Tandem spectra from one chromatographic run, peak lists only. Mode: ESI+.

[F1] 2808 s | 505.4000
487.5539=1000
496.9082=295
469.5128=268
488.3487=235
445.5166=180
473.5637=97
283.1544=86
393.0714=86
389.6920=75
490.3499=66
305.3755=65
379.3967=62
462.4683=61
313.1024=61
449.3097=57
401.4676=55
195.2096=53
446.7137=53
497.5899=53
470.6907=52
404.4111=48
307.2667=47
326.1925=47
281.1922=46
141.1256=45
387.7094=45
381.3859=42
433.4922=41

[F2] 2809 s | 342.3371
282.3615=1000

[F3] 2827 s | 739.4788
680.5779=1000
184.0594=301
721.3965=61
679.5409=60
556.5314=51
185.0698=48

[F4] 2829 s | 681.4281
184.0730=1000
513.2388=632
569.3007=418
185.0767=320
186.0772=282
537.2747=201
535.2957=133
591.3585=127
593.3373=110
625.3624=101
481.2126=97
647.4221=97
495.2669=62
457.1758=53
540.4757=50
681.4327=50
341.3243=42

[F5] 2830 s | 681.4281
625.4891=1000
569.4163=120
647.5808=109

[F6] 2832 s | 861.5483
601.6021=1000
776.6572=876
676.5964=432
843.7214=418
844.7834=243
801.6760=175
523.2487=158
774.5471=117
802.7832=109
825.8683=99
829.6495=96
298.9976=90
461.2520=86
731.6057=83
505.3670=82
723.7284=80
675.6545=74
803.7247=70
605.4902=65
345.2712=63
830.6531=59
517.3195=56
817.8262=56
853.2139=52
353.3004=52
807.7777=47
475.3409=45
207.9455=43

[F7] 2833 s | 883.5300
623.6180=1000
283.0438=628
601.6389=277
641.6756=53
624.2443=45

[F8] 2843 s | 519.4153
501.5789=1000
463.3343=303
474.5725=275
502.5209=105
473.4317=93
461.5647=88
483.5458=74
459.4344=68
503.1873=60
460.6749=48
393.4537=47
251.2070=42

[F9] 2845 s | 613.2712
596.1795=1000
239.2030=312
340.1094=247
327.3326=92
357.0795=58
358.0687=52
356.0687=51
339.3285=50

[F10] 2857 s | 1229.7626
1212.0216=1000
1213.0479=589
832.3612=554
938.7383=464
1069.8820=444
1200.7712=423
1169.7723=303
1200.1440=300
1064.6827=279
495.9229=274
1096.2037=262
1008.3120=247
1032.0449=234
1153.8451=232
894.7860=221
791.4847=214
937.7874=211
800.4674=210
533.4576=175
1000.1243=164
906.7112=160
1051.0038=156
691.6167=142
679.7717=141
515.6748=136
773.3929=136
519.5378=131
1194.1980=128

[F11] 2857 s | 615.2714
598.1971=1000
239.2663=216
596.8026=104
342.0643=95
240.2245=84
241.3039=56
340.1681=45

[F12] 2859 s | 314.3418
283.3396=1000
278.3456=245
258.3105=166
237.2938=97
112.0473=95
167.1864=94
241.2246=87
251.2498=64
181.1400=60
284.1133=57
123.0584=56
222.2757=50
209.2620=48

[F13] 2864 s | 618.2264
618.2254=1000
121.0998=47
469.1125=45
292.2334=39
307.1482=39
304.8450=38
175.8874=36
167.0723=33
533.5992=33
252.2049=32
98.1078=32
185.9872=29

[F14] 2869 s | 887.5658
627.5334=1000
184.0735=300
571.5053=241
298.9926=197
227.2001=186
345.2770=169
342.2551=88
843.8668=82
289.2544=81
228.2041=79
772.3686=78
97.0328=69
280.8506=69
347.3547=68
370.7048=68
799.3665=66
301.7053=64
137.8432=64
193.8390=61
110.0950=61

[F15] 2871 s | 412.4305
395.4439=1000
377.4537=854
301.1386=362
338.3975=233
342.3768=189
167.1925=128
354.3038=100
353.2513=98
376.3299=94
384.4539=90
123.0955=72
393.4427=70
326.3988=58
310.0578=58
370.3159=54
367.3942=53
396.4066=51
295.3071=45

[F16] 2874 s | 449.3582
431.4536=1000
290.1473=565
291.1564=552
141.0684=350
142.0891=307
289.1177=236
391.4103=190
308.2156=151
309.1986=139
148.9607=91
85.0900=91
393.3103=86
143.1574=77
430.5127=71
149.9945=67
432.3861=57
307.2648=56
403.4729=53
151.1204=51
389.3778=47
137.1128=47
123.0584=46
407.4395=45
165.1320=43
335.3372=41

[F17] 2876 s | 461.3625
289.1516=1000
303.1327=791
141.0975=759
307.2137=610
321.2141=473
155.1739=442
99.0984=338
85.1141=209
443.4775=111
83.0424=68
148.9998=64
287.7157=59

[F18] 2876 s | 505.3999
487.5083=1000
496.8454=145
447.4253=132
488.4749=127
473.6747=127
407.4005=108
469.5234=100
283.0558=93
459.5247=73
445.4985=71
429.4117=68
497.5358=66
421.3949=55
431.5300=52
448.7515=51
363.3164=49
299.1956=46
281.1445=43
489.1436=42
470.5626=42
377.4359=40

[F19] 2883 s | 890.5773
624.6053=1000
858.7098=595
872.8008=322
623.6837=191
805.7311=149
830.7532=94
818.7411=92
630.7009=82
803.6871=74
705.6833=69
814.5577=61
872.1212=59
873.6998=55
831.7483=52
827.5870=49
725.6584=46
806.6913=46

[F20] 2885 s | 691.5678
184.0731=1000
185.0767=290
186.0774=120

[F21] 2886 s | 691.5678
184.0398=1000
185.0138=341
673.6671=205
186.0208=121
672.7015=43

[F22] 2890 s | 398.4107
370.4036=1000
380.3880=560
368.3889=168
350.3712=53
232.8903=53
300.3244=52
326.2993=46
289.8166=43
363.2411=42

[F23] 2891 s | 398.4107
370.4391=1000
380.4132=937
299.1176=330
381.3453=286
368.3827=101
338.3254=73
371.4323=68
199.1462=63
339.2731=61
352.3428=41

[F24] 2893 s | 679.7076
184.0730=1000
340.3567=172
185.0767=165

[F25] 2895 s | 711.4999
528.4747=1000
652.4672=488
146.9817=154

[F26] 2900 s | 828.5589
769.5411=1000
183.9937=655
743.6587=403
810.7706=341
768.6138=294
741.6112=284
727.5922=226
645.5950=139
643.7175=131
574.3060=112
811.6533=105
770.3208=88
306.9818=73
726.6130=67
323.0429=61
742.5668=57
476.4746=56
322.0133=55
687.4032=54
792.8134=48
306.0832=47
712.3217=46
771.0369=44

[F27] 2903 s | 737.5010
596.5764=1000
184.0493=130
719.6545=91
595.5789=76

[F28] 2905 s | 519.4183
501.5370=1000
502.5173=163
463.4053=124
503.1608=114
461.4232=109
483.5406=99
473.5481=59
487.5525=57
443.4004=50
393.3785=44
434.4635=43
445.4196=40
403.4532=40
281.2196=40

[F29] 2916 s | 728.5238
184.0244=1000
668.5537=512
669.5490=214
544.5034=59
667.6862=51

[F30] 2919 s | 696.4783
363.1717=1000
528.2580=992
584.3206=960
364.1750=869
221.1530=838
420.2369=458
640.3831=421
419.2332=378
222.1566=365
527.2546=365
592.3629=284
583.3155=252
648.4243=245
184.0728=203
480.2395=193
193.1585=193
556.3273=158
307.1087=158
536.2979=135
500.2591=125
262.2528=123
510.2471=120
537.3041=107
309.2787=102
475.2915=97
472.1962=94
496.2681=89
481.2437=83

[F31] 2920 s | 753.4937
570.4566=1000
146.9815=965
694.4486=531
548.4738=355
184.0730=217
569.4529=162
547.4703=66
147.9846=54
693.4398=44

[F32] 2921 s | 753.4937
694.5709=1000
693.5631=863
570.5544=163
569.5531=122

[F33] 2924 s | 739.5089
184.0732=1000
185.0768=153
155.0103=112
211.0364=61

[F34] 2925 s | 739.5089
680.6577=1000
184.1351=397
598.6296=253
679.6097=251
721.6267=233
720.7290=104
678.9885=94
556.6431=58
608.7320=55
639.5248=51
603.6703=49
681.6877=47
185.0407=46
651.2990=46
457.4686=44
641.6882=40

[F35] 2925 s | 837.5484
569.4526=1000
184.0728=856
146.9814=661
693.4441=592
752.5185=477
547.4711=322
227.2003=267
654.6147=157
228.2032=127
185.0765=116
207.9983=103
652.5325=79
778.6068=77

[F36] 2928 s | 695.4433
363.1712=1000
419.2336=788
221.1530=648
184.0729=471
583.3171=443
639.3795=364
527.2540=303
475.2958=193
185.0767=162
227.1999=145
256.2347=136
228.2035=133
695.4396=130
193.1581=124
591.3593=117
255.2312=112
555.3223=112
186.0774=89
611.3851=77
535.2956=73
307.1090=72
647.4205=66
257.2371=53
146.9817=53
137.0959=50
499.2595=50
229.2069=47

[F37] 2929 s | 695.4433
639.4459=1000
647.4841=681
475.3360=271
419.2581=204
583.3945=121
677.5434=88
363.2122=66
621.4710=62

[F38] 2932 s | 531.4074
345.2376=1000
513.4625=663
273.1904=435
291.2147=325
111.0813=60
512.5494=56
167.1093=43
185.1306=42

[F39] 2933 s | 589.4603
571.6718=1000
531.5387=534
572.6022=211
570.7386=207
251.2819=157
501.4981=136
529.5869=129
265.3317=121
533.5718=111
553.6170=83
532.6256=73
515.6208=72
341.3987=70
543.7401=67
459.2476=66
135.1459=62
545.6802=59
313.3856=53
327.2280=50
325.3018=50
333.3609=49
567.3459=49
477.5755=47
455.3849=43
557.6270=43
561.6942=42
535.6105=41
319.3427=41

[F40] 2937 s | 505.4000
487.5015=1000
445.4135=167
449.4704=148
496.9368=138
447.4138=95
469.5039=82
488.4810=78
459.5041=75
470.5558=71
419.3572=68
281.1597=64
417.3309=57
377.3894=57
497.5594=57
415.3114=49
283.1149=48
266.1976=47
461.4488=47
378.4065=44
431.3900=42

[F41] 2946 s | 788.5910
603.6233=1000
184.0589=509
730.7234=307
647.7170=172
729.6099=151
703.6029=137
770.7683=114
602.6904=99
771.7286=79
601.6526=73
605.6359=43
728.9275=41

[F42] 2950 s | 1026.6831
1008.8643=1000
1009.8434=269
846.8124=116
522.6647=114
521.7075=110
227.2557=110
255.2811=102
966.8572=100
896.8905=98
598.5903=79
283.2875=73
903.6675=73
876.8545=69
864.9021=63
994.9694=62
540.7064=61
913.1317=60
992.1316=60
539.6776=55
950.6631=54
912.3190=54
587.6049=53
520.7758=50
967.8396=48
497.4757=44
622.6076=43
701.7432=42

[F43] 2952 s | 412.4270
394.4204=1000
412.4230=473
395.3375=237
301.1370=228
338.3555=163
300.3573=162
393.7957=83
352.2435=79
370.3338=67
377.4432=46

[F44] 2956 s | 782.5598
184.0441=1000
723.6594=283
185.0058=212
641.6589=143
185.9951=77
764.7632=52
599.6051=49
695.7300=49

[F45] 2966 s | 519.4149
501.5315=1000
463.4174=119
461.4911=103
483.5421=94
487.5887=87
432.5129=70
503.2351=61
502.4895=59
355.4393=57
475.4064=56
473.4944=47
459.5067=45

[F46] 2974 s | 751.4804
705.5641=1000
647.5702=198
610.6440=127

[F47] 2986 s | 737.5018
184.0730=1000
554.4904=878
678.4808=291
605.3767=262
661.4348=229
146.9820=201
185.0779=184
639.4438=178
549.3054=142
552.5051=89
662.3069=69
502.3127=69
274.9864=68
593.2164=65
198.0185=60
106.8895=59
161.0437=59
335.3987=56
605.2795=53
184.9567=51

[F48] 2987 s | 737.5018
679.6444=1000
678.6816=985
552.6400=670
639.5724=244
596.5549=235
719.7754=226
184.1377=172
720.6808=113
551.6492=106
677.7103=69
718.6320=61
647.6685=57
661.6689=51
483.5088=47

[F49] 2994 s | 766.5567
679.5640=1000
625.6145=663
749.6654=343
748.6791=176
184.0668=143
581.6829=114
647.6036=106
720.6774=95
707.4999=85
579.7355=75
748.0032=65
706.6776=48

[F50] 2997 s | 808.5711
650.5204=1000
183.9884=855
649.5427=722
623.6119=383
621.5502=292
678.6140=203
762.6763=184
537.5049=182
666.5927=181
648.5629=169
721.7101=137
184.9888=130
749.5405=115
694.5853=89
677.6143=85
606.5283=63
790.6587=61
667.6018=51
620.6353=51
634.5779=49
222.1702=46
676.7460=45
262.0687=45
601.6932=42
186.0412=40

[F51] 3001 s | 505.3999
487.5471=1000
449.5166=186
447.5080=141
497.0576=126
488.4863=121
469.4745=121
445.4308=101
459.4574=86
486.7957=62
429.4053=52
448.6590=51
334.3452=49
379.4242=49
421.4799=42
283.1267=41
433.5150=41

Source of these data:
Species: Homo sapiens
Instrument: LTQ Orbitrap Velos
Study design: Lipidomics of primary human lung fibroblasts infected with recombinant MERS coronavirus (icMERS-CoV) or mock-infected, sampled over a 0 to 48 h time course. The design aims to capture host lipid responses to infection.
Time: 36 h
Method: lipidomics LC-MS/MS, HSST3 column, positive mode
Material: primary lung fibroblasts
Treatment: mock infection (control)
Dataset: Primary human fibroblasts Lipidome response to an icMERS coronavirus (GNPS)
